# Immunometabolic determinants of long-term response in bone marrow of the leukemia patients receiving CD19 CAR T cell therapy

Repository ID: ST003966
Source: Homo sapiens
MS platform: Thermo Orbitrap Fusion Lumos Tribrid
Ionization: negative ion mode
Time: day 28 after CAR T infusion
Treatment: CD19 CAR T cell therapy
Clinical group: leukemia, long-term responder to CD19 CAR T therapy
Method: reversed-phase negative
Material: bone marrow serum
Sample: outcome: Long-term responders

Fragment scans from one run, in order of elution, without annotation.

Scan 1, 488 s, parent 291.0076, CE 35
#|Mass|I(rel)
1|68.995|7
2|92.995|24
3|100.933|14
4|116.995|88
5|166.992|78
6|180.814|6
7|182.987|11
8|186.998|100
9|207.004|26
10|229.121|7

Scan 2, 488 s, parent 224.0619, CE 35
#|Mass|I(rel)
1|79.957|4
2|96.960|100
3|117.999|3
4|224.061|3

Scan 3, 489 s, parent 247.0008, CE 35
#|Mass|I(rel)
1|68.995|100
2|92.995|50
3|96.960|7
4|111.005|4
5|112.985|48
6|116.928|12
7|130.992|4
8|140.995|6
9|176.997|11
10|178.992|10

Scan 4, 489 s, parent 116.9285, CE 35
#|Mass|I(rel)
1|73.029|4
2|99.925|100
3|116.928|59

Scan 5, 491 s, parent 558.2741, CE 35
#|Mass|I(rel)
1|79.957|46
2|112.985|18
3|116.928|21
4|282.249|22
5|325.027|18
6|336.224|43
7|416.181|44
8|416.210|100
9|430.197|39
10|430.226|36

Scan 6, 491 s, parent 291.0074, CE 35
#|Mass|I(rel)
1|70.994|6
2|92.995|18
3|94.994|5
4|100.933|19
5|116.995|98
6|163.000|5
7|166.992|92
8|182.987|6
9|186.998|100
10|207.004|25

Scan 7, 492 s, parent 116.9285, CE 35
#|Mass|I(rel)
1|73.029|4
2|99.925|100
3|116.928|61

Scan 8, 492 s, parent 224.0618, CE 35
#|Mass|I(rel)
1|79.957|4
2|96.960|100
3|224.061|4

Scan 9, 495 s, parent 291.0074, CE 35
#|Mass|I(rel)
1|68.995|5
2|92.995|17
3|100.933|13
4|116.995|100
5|166.992|95
6|182.987|6
7|186.998|99
8|202.992|5
9|207.004|19
10|210.981|4

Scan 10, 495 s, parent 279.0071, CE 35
#|Mass|I(rel)
1|68.995|100
2|92.995|16
3|94.994|5
4|104.995|22
5|112.985|75
6|120.990|5
7|125.001|10
8|145.007|75
9|170.987|6
10|209.003|8

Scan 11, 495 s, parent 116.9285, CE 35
#|Mass|I(rel)
1|73.029|3
2|99.925|100
3|116.928|59

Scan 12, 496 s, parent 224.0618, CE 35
#|Mass|I(rel)
1|79.957|5
2|96.960|100
3|224.061|4
